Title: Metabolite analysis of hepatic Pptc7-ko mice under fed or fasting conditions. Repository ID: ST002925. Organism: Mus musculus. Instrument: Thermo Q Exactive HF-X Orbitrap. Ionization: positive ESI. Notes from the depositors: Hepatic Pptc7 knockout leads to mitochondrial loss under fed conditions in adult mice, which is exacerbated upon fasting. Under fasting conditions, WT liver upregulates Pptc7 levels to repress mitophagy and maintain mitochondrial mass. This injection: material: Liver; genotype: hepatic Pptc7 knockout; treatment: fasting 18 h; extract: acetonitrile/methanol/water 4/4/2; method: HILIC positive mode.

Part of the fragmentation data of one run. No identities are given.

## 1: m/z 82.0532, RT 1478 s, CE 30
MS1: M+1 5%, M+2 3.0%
{"msms": {"50.072": 20, "55.038": 52, "57.000": 18, "82.053": 100}}

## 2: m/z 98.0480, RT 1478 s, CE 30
{"msms": {"54.035": 21, "56.038": 25, "57.022": 5, "57.046": 93, "71.061": 8, "81.045": 100, "98.048": 30}}

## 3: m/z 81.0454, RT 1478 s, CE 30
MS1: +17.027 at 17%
{"msms": {"54.035": 100, "81.045": 29}}

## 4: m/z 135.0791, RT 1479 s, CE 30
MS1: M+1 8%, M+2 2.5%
{"msms": {"84.032": 8, "93.045": 100, "94.053": 81, "108.044": 11, "135.079": 50}}

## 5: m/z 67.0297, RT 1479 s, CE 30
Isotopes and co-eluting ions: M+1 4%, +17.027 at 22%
{"msms": {"65.039": 1, "67.030": 100}}

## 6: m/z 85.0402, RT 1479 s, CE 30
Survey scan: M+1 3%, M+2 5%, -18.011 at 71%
{"msms": {"57.034": 2, "57.054": 2, "57.071": 1, "67.055": 2, "85.040": 100}}

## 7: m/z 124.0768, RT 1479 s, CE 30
{"msms": {"54.035": 19, "59.903": 19, "82.053": 49, "83.050": 27, "83.057": 95, "83.061": 100}}

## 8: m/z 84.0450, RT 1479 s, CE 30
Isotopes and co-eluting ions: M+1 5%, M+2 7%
{"msms": {"56.050": 35, "84.045": 100}}

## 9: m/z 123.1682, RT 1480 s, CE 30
{"msms": {"82.053": 100}}

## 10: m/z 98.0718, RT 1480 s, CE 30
{"msms": {"54.035": 7, "56.038": 11, "57.022": 2, "57.046": 45, "71.061": 4, "81.045": 46, "98.072": 100}}

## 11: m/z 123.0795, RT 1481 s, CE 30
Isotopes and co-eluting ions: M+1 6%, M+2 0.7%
{"msms": {"82.053": 100}}

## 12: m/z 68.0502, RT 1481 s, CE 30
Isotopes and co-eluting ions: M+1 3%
{"msms": {"66.043": 1, "68.050": 100}}

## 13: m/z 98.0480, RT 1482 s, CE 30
{"msms": {"54.035": 16, "55.030": 5, "56.038": 28, "57.022": 6, "57.046": 100, "71.061": 8, "81.045": 97, "98.048": 31}}

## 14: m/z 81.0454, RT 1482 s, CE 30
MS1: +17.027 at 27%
{"msms": {"54.035": 100, "81.045": 29}}

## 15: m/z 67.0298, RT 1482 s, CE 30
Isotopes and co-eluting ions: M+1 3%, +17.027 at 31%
{"msms": {"67.030": 100, "67.055": 1}}

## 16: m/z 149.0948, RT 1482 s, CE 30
{"msms": {"65.039": 6, "67.030": 100, "108.069": 11, "121.029": 26, "121.040": 8}}

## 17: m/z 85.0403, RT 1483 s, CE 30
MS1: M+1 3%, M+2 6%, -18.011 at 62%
{"msms": {"57.034": 1, "57.054": 2, "67.055": 2, "85.040": 100}}

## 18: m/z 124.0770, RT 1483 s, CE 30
{"msms": {"58.075": 9, "82.053": 23, "83.057": 43, "83.061": 100, "88.930": 10, "102.009": 10}}

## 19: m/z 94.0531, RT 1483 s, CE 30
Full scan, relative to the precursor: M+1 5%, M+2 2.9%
{"msms": {"52.019": 75, "53.027": 85, "54.035": 21, "66.035": 4, "67.042": 37, "70.029": 17, "84.032": 10, "94.053": 100}}

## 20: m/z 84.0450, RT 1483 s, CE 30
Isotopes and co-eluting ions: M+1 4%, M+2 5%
{"msms": {"56.050": 33, "84.045": 100}}

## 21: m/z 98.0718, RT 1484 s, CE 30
{"msms": {"54.035": 11, "56.038": 11, "57.022": 3, "57.046": 45, "71.061": 3, "81.045": 50, "98.072": 100}}

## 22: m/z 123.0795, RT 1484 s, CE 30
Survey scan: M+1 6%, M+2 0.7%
{"msms": {"82.053": 100}}

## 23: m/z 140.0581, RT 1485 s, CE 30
{"msms": {"57.046": 5, "58.030": 99, "69.993": 11, "81.022": 45, "99.032": 9, "99.056": 27, "122.048": 6, "140.058": 100}}

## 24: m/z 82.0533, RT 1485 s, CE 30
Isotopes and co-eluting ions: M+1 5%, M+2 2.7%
{"msms": {"53.069": 14, "54.035": 34, "55.038": 67, "67.030": 38, "75.927": 14, "82.053": 100}}

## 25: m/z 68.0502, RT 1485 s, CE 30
{"msms": {"67.030": 1, "68.027": 10, "68.033": 42, "68.050": 100}}

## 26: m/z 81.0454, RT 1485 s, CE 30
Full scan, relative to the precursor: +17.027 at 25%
{"msms": {"54.035": 100, "81.045": 30}}

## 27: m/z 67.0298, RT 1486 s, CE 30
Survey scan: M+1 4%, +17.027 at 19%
{"msms": {"65.039": 1, "67.030": 100}}

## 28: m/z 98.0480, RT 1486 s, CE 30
{"msms": {"54.035": 21, "56.038": 24, "57.022": 5, "57.046": 91, "71.061": 7, "81.045": 100, "98.048": 29}}

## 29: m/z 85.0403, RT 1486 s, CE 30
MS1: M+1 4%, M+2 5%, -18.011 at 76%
{"msms": {"57.034": 2, "57.054": 1, "57.071": 1, "67.055": 1, "68.025": 1, "85.040": 100}}

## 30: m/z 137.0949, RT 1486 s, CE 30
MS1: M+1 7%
{"msms": {"54.035": 21, "55.042": 100, "81.071": 4, "95.061": 9, "96.056": 5, "137.095": 40}}

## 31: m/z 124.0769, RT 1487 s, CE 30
{"msms": {"51.998": 15, "63.053": 14, "82.053": 43, "83.057": 70, "83.061": 100}}

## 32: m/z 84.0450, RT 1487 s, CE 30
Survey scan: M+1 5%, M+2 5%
{"msms": {"56.050": 29, "84.045": 100}}

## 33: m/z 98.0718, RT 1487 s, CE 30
{"msms": {"54.035": 10, "56.038": 12, "57.022": 3, "57.045": 48, "71.061": 4, "81.045": 46, "98.072": 100}}

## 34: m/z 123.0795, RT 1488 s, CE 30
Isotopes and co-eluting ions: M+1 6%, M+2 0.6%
{"msms": {"82.053": 100}}

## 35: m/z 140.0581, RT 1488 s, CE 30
{"msms": {"57.045": 5, "58.030": 100, "69.993": 11, "81.022": 38, "98.072": 4, "99.032": 7, "99.056": 26, "122.048": 6, "140.058": 84}}

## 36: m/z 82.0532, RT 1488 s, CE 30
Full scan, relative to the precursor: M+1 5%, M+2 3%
{"msms": {"54.035": 37, "55.038": 75, "67.030": 23, "82.053": 100}}

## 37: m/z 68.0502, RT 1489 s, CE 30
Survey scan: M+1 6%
{"msms": {"53.003": 1, "68.050": 100}}

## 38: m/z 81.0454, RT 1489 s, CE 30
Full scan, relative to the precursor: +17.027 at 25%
{"msms": {"54.035": 100, "81.045": 31}}

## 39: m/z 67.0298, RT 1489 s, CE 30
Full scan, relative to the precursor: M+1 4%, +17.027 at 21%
{"msms": {"65.039": 1, "67.030": 100}}

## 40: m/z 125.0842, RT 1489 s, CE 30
{"msms": {"79.055": 8, "81.023": 5, "82.053": 6, "83.050": 7, "83.057": 11, "83.061": 25, "84.056": 7, "84.065": 26, "125.084": 100}}

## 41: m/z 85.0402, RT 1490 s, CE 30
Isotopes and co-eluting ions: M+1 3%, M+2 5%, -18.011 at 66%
{"msms": {"56.050": 1, "57.034": 2, "57.045": 1, "57.054": 1, "67.055": 1, "68.025": 1, "85.040": 100}}

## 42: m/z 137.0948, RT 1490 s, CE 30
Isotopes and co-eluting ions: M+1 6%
{"msms": {"54.035": 23, "55.042": 100, "68.050": 4, "93.070": 5, "95.061": 13, "137.095": 43}}

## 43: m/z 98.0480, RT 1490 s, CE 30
{"msms": {"54.035": 19, "55.030": 4, "56.038": 24, "57.022": 7, "57.045": 100, "71.061": 9, "81.045": 96, "98.048": 32}}

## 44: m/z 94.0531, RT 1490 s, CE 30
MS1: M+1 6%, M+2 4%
{"msms": {"52.019": 77, "53.027": 86, "54.035": 21, "66.035": 4, "67.042": 40, "70.029": 19, "83.025": 3, "84.032": 10, "94.053": 100}}

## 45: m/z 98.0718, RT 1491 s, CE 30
{"msms": {"54.035": 10, "56.038": 11, "57.022": 3, "57.046": 42, "71.061": 3, "81.045": 50, "98.072": 100}}

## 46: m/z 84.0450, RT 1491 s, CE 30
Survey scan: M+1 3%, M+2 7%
{"msms": {"56.050": 33, "84.045": 100}}

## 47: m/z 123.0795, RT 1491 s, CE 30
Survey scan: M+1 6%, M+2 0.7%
{"msms": {"82.053": 100}}

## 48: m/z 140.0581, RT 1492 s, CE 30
{"msms": {"57.045": 5, "58.030": 100, "69.993": 8, "81.022": 45, "99.032": 6, "99.056": 23, "122.048": 8, "140.058": 85}}

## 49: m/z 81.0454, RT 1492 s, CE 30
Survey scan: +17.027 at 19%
{"msms": {"54.035": 100, "81.045": 31}}

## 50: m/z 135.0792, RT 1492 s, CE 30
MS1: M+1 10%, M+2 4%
{"msms": {"84.032": 9, "93.045": 100, "94.053": 80, "108.043": 8, "135.079": 44}}

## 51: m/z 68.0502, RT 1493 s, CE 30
{"msms": {"67.030": 1, "68.027": 10, "68.033": 41, "68.050": 100}}

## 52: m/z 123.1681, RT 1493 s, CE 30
{"msms": {"82.053": 100}}

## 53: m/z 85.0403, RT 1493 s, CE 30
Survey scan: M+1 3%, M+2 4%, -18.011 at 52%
{"msms": {"57.034": 2, "57.054": 1, "67.055": 1, "68.025": 1, "85.040": 100}}

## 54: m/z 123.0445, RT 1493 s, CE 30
{"msms": {"82.053": 100}}

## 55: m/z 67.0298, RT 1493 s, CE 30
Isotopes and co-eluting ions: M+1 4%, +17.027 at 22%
{"msms": {"65.039": 1, "67.030": 100}}

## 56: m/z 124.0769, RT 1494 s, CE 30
{"msms": {"82.053": 41, "83.057": 57, "83.061": 100}}

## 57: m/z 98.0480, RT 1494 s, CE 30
{"msms": {"54.035": 19, "55.030": 4, "56.038": 26, "57.022": 6, "57.045": 100, "71.061": 7, "81.045": 98, "98.048": 31}}

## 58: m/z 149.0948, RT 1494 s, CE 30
{"msms": {"65.039": 6, "67.030": 100, "108.069": 9, "121.029": 24, "121.040": 7}}

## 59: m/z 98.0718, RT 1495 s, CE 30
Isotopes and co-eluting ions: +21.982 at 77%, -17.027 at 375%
{"msms": {"54.035": 9, "56.038": 11, "57.022": 3, "57.046": 45, "71.061": 3, "81.045": 47, "98.072": 100}}

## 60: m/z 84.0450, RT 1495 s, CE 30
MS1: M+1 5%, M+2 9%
{"msms": {"56.050": 33, "84.045": 100}}

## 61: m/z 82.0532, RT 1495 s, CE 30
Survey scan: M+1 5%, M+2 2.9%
{"msms": {"54.035": 47, "55.038": 58, "55.076": 12, "67.030": 20, "82.053": 100}}

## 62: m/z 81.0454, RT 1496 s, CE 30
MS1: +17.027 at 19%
{"msms": {"54.035": 100, "81.045": 31}}

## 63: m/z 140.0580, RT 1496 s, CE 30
{"msms": {"58.030": 100, "69.993": 9, "81.022": 37, "99.032": 5, "99.056": 26, "122.048": 4, "140.058": 77}}

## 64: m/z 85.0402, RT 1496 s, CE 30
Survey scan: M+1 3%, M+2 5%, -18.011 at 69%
{"msms": {"57.034": 2, "57.054": 1, "57.071": 1, "67.055": 1, "68.025": 1, "85.040": 100}}

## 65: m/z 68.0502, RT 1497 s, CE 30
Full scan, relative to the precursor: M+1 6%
{"msms": {"67.030": 1, "68.027": 9, "68.033": 41, "68.050": 100}}

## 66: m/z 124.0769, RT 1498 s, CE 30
{"msms": {"71.938": 18, "82.053": 32, "83.056": 50, "83.061": 100, "115.959": 19}}

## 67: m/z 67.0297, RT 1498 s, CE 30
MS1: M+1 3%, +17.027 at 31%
{"msms": {"65.039": 1, "67.030": 100}}

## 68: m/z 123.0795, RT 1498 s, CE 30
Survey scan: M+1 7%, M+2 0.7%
{"msms": {"82.053": 100}}

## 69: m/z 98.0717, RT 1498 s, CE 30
{"msms": {"54.035": 9, "56.038": 12, "57.022": 3, "57.046": 48, "71.061": 4, "81.045": 48, "98.072": 100}}

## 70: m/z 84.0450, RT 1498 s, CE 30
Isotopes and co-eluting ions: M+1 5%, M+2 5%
{"msms": {"56.050": 32, "84.045": 100}}

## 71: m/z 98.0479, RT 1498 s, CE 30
{"msms": {"54.035": 17, "55.030": 5, "56.038": 27, "57.022": 6, "57.046": 100, "71.061": 9, "81.045": 99, "98.048": 35}}

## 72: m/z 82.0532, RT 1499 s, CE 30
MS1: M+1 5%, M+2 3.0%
{"msms": {"54.035": 31, "55.018": 14, "55.038": 54, "63.935": 15, "67.030": 18, "82.053": 100}}

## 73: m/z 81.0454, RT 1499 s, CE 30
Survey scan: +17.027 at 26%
{"msms": {"54.035": 100, "81.045": 32}}

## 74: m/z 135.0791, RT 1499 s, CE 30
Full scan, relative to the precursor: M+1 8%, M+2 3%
{"msms": {"84.032": 10, "93.045": 100, "94.053": 82, "108.043": 11, "135.079": 48}}

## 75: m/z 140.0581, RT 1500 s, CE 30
{"msms": {"58.029": 100, "69.993": 7, "81.022": 35, "99.032": 5, "99.056": 24, "122.048": 7, "140.058": 59}}

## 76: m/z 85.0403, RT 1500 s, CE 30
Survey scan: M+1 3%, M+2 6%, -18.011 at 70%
{"msms": {"56.050": 1, "57.034": 2, "57.054": 1, "67.055": 1, "68.025": 1, "85.040": 100}}
